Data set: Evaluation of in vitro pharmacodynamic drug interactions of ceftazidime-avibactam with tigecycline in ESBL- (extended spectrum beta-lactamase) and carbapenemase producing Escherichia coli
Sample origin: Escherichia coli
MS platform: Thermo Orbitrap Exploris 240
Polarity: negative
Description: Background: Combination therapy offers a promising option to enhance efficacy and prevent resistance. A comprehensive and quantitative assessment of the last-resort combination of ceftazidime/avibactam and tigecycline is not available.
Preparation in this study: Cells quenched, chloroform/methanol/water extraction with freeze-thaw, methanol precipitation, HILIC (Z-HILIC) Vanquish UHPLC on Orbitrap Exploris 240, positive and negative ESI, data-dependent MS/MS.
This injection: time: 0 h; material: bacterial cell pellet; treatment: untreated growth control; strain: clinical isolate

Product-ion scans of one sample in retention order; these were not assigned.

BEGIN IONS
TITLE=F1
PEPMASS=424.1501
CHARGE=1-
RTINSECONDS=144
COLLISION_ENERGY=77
66.9592 10
82.9542 100
END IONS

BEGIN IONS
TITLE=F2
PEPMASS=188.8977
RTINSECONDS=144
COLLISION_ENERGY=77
66.9593 12
82.9543 100
END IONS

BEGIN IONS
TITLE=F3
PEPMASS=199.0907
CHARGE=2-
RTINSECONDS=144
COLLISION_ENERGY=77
79.9574 100
110.1471 6
199.0916 19
318.6958 5
END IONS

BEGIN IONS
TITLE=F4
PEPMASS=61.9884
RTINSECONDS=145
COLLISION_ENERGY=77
45.9935 7
61.9885 100
END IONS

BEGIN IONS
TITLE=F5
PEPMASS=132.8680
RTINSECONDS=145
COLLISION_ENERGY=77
65.0146 3
97.0596 1
132.8681 100
END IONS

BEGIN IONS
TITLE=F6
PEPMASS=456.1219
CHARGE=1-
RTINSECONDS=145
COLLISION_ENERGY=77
66.9595 14
82.9542 100
END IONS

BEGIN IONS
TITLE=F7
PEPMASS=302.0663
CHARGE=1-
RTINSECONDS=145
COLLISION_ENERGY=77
52.7570 77
70.7398 76
76.9465 83
94.9416 78
210.4534 100
227.3063 90
239.2089 79
END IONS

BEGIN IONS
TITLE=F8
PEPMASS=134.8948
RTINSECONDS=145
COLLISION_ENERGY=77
65.0148 19
66.0099 10
92.0256 88
99.9261 11
134.8948 100
END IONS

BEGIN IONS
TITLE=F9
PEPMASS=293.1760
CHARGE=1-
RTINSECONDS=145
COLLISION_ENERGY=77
71.0142 7
192.1174 8
193.1599 5
220.1470 60
221.1549 100
236.1056 57
END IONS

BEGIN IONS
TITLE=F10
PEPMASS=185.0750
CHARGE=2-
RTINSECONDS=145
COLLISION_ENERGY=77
79.9575 100
185.0736 12
END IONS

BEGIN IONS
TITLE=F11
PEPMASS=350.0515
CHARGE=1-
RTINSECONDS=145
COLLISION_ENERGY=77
88.1992 76
93.1888 95
173.7187 85
214.0632 100
292.6716 80
END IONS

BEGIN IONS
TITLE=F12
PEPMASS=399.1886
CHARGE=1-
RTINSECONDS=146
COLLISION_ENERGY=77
79.9576 56
80.9652 100
317.2166 49
399.1884 76
END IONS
